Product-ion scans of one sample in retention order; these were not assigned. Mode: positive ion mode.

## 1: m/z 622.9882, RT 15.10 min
{540.006, 1000}
{558.015, 380}
{477.990, 356}
{475.993, 240}
{393.971, 235}
{455.986, 233}
{413.975, 204}
{415.969, 142}
{331.951, 136}
{541.009, 131}
{351.958, 80}
{289.945, 78}
{269.937, 72}
{329.960, 68}
{457.982, 67}
{373.964, 63}
{333.948, 51}
{391.973, 50}
{287.947, 49}
{352.942, 47}
{478.987, 46}
{353.954, 44}

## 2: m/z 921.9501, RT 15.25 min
{301.143, 1000}
{766.783, 830}
{268.110, 762}
{622.023, 762}
{172.978, 653}
{830.915, 599}
{830.325, 585}
{770.723, 524}
{850.670, 524}
{515.770, 510}
{575.499, 497}
{713.916, 497}
{587.872, 476}
{620.763, 476}
{660.706, 476}
{219.106, 470}
{713.323, 456}
{826.923, 456}

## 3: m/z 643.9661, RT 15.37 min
{602.023, 1000}
{298.132, 610}
{585.892, 575}
{256.812, 570}
{479.923, 558}
{118.076, 546}
{385.872, 546}
{288.975, 517}
{344.866, 511}
{472.504, 511}
{458.093, 500}
{537.839, 500}
{306.859, 477}
{434.290, 477}
{608.782, 453}
{601.508, 448}
{350.901, 424}
{556.798, 424}
{550.540, 418}
{579.808, 418}
{531.932, 413}
{496.948, 401}

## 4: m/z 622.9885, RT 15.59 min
{540.006, 1000}
{477.989, 391}
{558.016, 351}
{393.971, 206}
{455.987, 190}
{475.995, 187}
{415.973, 141}
{413.977, 133}
{541.010, 122}
{331.953, 107}
{289.943, 84}
{351.960, 80}
{457.984, 78}
{353.954, 63}
{373.963, 54}
{125.994, 46}
{309.953, 45}
{391.976, 42}

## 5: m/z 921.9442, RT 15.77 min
{789.979, 1000}
{644.015, 507}
{439.325, 502}
{763.623, 438}
{622.040, 429}
{700.276, 416}
{825.717, 397}
{291.137, 370}
{161.012, 347}
{668.567, 342}
{804.590, 342}
{546.656, 334}
{908.179, 329}
{675.844, 320}
{222.109, 311}
{707.954, 311}
{472.039, 306}

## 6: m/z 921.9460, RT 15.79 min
{622.023, 1000}
{776.125, 379}
{523.955, 362}
{478.922, 311}
{679.969, 304}
{366.133, 290}
{281.250, 287}
{577.708, 283}
{619.930, 283}
{859.907, 283}
{885.446, 263}
{792.587, 253}
{256.054, 232}
{690.657, 232}
{870.905, 232}

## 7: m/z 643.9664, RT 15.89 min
{602.025, 1000}
{517.998, 491}
{582.023, 266}
{538.998, 264}
{419.843, 243}
{331.967, 240}
{603.024, 232}
{564.875, 229}
{307.995, 224}
{269.932, 214}
{454.766, 214}
{558.001, 206}
{587.659, 200}
{555.955, 195}
{432.705, 185}
{617.964, 185}
{495.967, 182}
{536.375, 182}
{482.739, 179}
{583.158, 177}
{603.065, 177}
{430.972, 174}

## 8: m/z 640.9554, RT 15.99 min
{602.023, 1000}
{562.009, 285}
{512.712, 282}
{493.749, 273}
{222.983, 270}
{169.879, 264}
{363.859, 261}
{459.727, 258}
{331.954, 252}
{456.344, 234}
{509.735, 234}
{482.863, 220}
{619.888, 214}
{462.704, 211}
{424.281, 199}

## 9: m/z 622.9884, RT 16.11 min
{540.006, 1000}
{477.989, 434}
{558.015, 344}
{393.970, 231}
{455.987, 227}
{475.994, 222}
{413.978, 157}
{331.954, 151}
{415.973, 133}
{351.959, 115}
{541.009, 109}
{289.943, 88}
{457.985, 67}
{269.936, 57}
{373.962, 55}
{353.955, 52}
{291.937, 51}
{287.948, 48}
{395.967, 46}
{559.015, 44}
{267.941, 43}
{391.976, 42}

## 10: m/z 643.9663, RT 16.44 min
{602.028, 1000}
{452.172, 299}
{475.218, 268}
{642.039, 260}
{368.027, 252}
{313.062, 231}
{368.887, 223}
{403.932, 207}
{321.883, 205}
{477.981, 197}
{544.771, 197}
{637.983, 197}
{640.062, 194}
{431.830, 192}
{311.945, 189}
{603.060, 189}
{265.922, 184}
{220.873, 181}
{529.801, 181}
{483.004, 179}

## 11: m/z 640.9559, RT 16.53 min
{602.024, 1000}
{147.007, 303}
{564.355, 303}
{449.750, 279}
{360.764, 261}
{357.841, 258}
{582.004, 247}
{450.771, 240}
{562.002, 233}

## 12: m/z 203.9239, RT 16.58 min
{167.919, 1000}
{185.928, 791}
{184.957, 667}
{166.944, 551}
{168.927, 476}
{149.907, 425}
{201.945, 396}
{160.910, 389}
{148.933, 358}
{177.910, 331}
{185.039, 278}
{144.094, 225}
{146.080, 211}
{130.065, 200}
{166.967, 198}
{122.912, 191}
{158.934, 189}
{130.928, 180}
{150.985, 178}
{169.923, 171}
{161.117, 169}
{146.960, 164}

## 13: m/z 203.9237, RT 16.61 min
{185.926, 1000}
{167.917, 821}
{149.907, 733}
{130.924, 520}
{184.953, 417}
{168.927, 381}
{186.929, 350}
{158.929, 249}
{186.969, 206}
{111.049, 189}
{177.910, 181}
{180.905, 178}
{201.935, 178}
{202.135, 178}
{132.901, 161}
{148.940, 161}
{193.900, 161}
{185.043, 150}
{183.917, 148}
{109.018, 144}
{150.902, 144}

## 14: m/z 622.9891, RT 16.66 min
{540.007, 1000}
{477.989, 352}
{558.016, 351}
{393.970, 239}
{475.993, 237}
{455.987, 194}
{415.972, 131}
{413.976, 131}
{331.954, 116}
{541.010, 107}
{351.959, 92}
{289.943, 72}
{457.985, 67}
{353.957, 64}
{329.959, 54}
{395.968, 52}
{287.946, 48}
{478.990, 47}
{373.965, 42}
{291.940, 42}
{290.927, 41}
{269.934, 41}

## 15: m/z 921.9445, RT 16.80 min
{622.027, 1000}
{120.044, 866}
{305.854, 759}
{644.004, 759}
{506.895, 750}
{657.987, 732}
{673.745, 723}
{747.943, 688}
{582.006, 634}
{302.853, 625}

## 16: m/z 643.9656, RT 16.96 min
{602.018, 1000}
{452.901, 850}
{463.859, 750}
{320.831, 625}
{506.706, 592}
{392.791, 583}
{271.923, 558}

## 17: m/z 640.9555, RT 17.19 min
{602.023, 1000}
{638.009, 511}
{475.874, 458}
{561.995, 399}
{385.998, 394}
{547.988, 388}
{292.015, 372}
{158.008, 367}
{631.681, 367}

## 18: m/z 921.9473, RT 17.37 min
{622.017, 1000}
{644.016, 747}
{511.150, 418}
{833.580, 342}
{181.018, 300}
{868.848, 295}

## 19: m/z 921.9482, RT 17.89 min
{622.029, 1000}
{644.007, 791}
{244.052, 469}
{870.958, 314}
{678.973, 291}
{268.964, 287}
{623.051, 283}
{755.590, 283}
{154.992, 279}
{564.711, 279}
{729.735, 275}
{856.801, 275}

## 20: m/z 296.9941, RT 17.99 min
{258.975, 1000}
{260.952, 768}
{240.966, 526}
{242.944, 381}
{204.941, 178}
{222.956, 177}
{224.932, 156}
{259.975, 98}
{184.956, 89}
{261.957, 86}
{122.071, 74}
{232.854, 72}
{206.928, 66}
{135.114, 63}
{205.944, 61}
{98.982, 60}
{235.941, 60}
{256.003, 58}
{263.908, 58}
{161.066, 58}
{162.057, 58}
{244.898, 56}

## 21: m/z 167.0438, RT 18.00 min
{151.026, 1000}
{133.013, 661}
{132.001, 271}
{149.042, 247}
{134.016, 156}
{153.027, 119}
{151.001, 113}
{156.992, 111}
{122.100, 108}
{106.978, 103}
{120.084, 84}
{158.978, 84}
{118.998, 80}
{165.099, 79}

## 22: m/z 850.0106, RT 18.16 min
{229.049, 1000}
{644.007, 577}
{339.137, 106}
{627.665, 85}
{758.320, 80}
{230.057, 79}
{708.586, 78}
{741.918, 77}
{406.816, 72}
{646.019, 72}
{807.986, 66}
{758.726, 65}
{394.110, 64}
{454.941, 64}
{820.868, 62}
{296.978, 61}
{520.868, 60}
{709.948, 59}
{622.047, 56}
{232.053, 55}
{305.246, 55}
{596.969, 55}

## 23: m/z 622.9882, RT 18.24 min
{540.005, 1000}
{477.990, 403}
{558.017, 345}
{475.994, 238}
{393.971, 233}
{455.988, 203}
{413.976, 136}
{415.973, 134}
{331.953, 128}
{541.010, 118}
{289.943, 74}
{351.961, 70}
{457.984, 58}
{287.949, 53}
{395.968, 52}
{269.936, 51}
{391.975, 47}
{353.956, 46}
{290.927, 46}
{333.949, 44}
{373.964, 42}
{311.949, 42}

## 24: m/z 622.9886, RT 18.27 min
{540.005, 1000}
{477.990, 368}
{558.017, 357}
{475.994, 223}
{393.969, 218}
{455.986, 169}
{415.972, 133}
{413.976, 130}
{331.953, 118}
{541.010, 110}
{351.960, 94}
{289.944, 62}
{559.019, 56}
{457.985, 55}
{478.989, 51}
{290.927, 47}
{291.937, 46}
{269.936, 44}
{353.955, 41}

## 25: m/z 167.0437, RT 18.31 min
{151.024, 1000}
{133.013, 287}
{115.004, 237}
{152.023, 151}
{139.123, 141}
{124.089, 133}

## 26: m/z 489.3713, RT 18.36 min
{444.344, 1000}
{426.343, 216}
{445.349, 189}
{317.193, 80}
{444.270, 79}
{446.366, 78}
{133.103, 76}
{257.037, 75}
{179.111, 71}
{185.063, 70}
{414.235, 70}
{340.219, 66}
{197.075, 64}
{214.083, 61}
{210.087, 60}
{342.247, 57}
{329.205, 57}
{369.284, 57}
{329.249, 56}
{435.033, 56}
{147.098, 53}

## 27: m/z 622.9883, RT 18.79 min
{540.008, 1000}
{477.989, 353}
{558.016, 307}
{475.993, 283}
{393.971, 242}
{455.988, 203}
{415.971, 168}
{331.956, 159}
{541.007, 148}
{413.977, 142}
{351.958, 125}
{289.943, 87}
{291.940, 82}
{373.967, 74}
{457.983, 73}
{329.957, 73}
{269.936, 72}
{353.956, 69}
{287.949, 63}
{478.988, 58}
{248.980, 47}
{559.017, 47}

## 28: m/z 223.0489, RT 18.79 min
{207.032, 1000}
{209.016, 901}
{190.996, 769}
{169.038, 473}
{210.018, 463}
{211.009, 428}
{186.882, 424}
{117.939, 414}
{213.005, 414}

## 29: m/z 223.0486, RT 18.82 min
{209.010, 1000}
{191.000, 735}
{95.083, 406}
{195.165, 333}
{155.968, 326}
{140.109, 301}
{141.933, 301}
{163.123, 297}
{208.030, 286}
{100.039, 272}
{164.831, 264}
{210.028, 254}
{192.008, 250}
{151.023, 246}

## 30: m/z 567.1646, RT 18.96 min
{477.204, 1000}
{310.306, 986}
{282.279, 904}
{281.301, 465}
{327.332, 401}
{310.337, 346}
{293.164, 332}
{521.207, 296}
{299.306, 284}
{133.098, 258}
{141.101, 253}
{564.418, 250}
{150.139, 248}
{452.952, 248}
{321.088, 246}
{311.311, 234}
{116.066, 229}
{370.201, 229}
{383.135, 229}
{278.171, 219}
{169.127, 210}
{291.258, 210}

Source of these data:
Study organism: Colostethus panamansis
MS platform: maXis
Medium: R2A broth
Setting: dorsal skin
Extract: ethyl acetate
Project: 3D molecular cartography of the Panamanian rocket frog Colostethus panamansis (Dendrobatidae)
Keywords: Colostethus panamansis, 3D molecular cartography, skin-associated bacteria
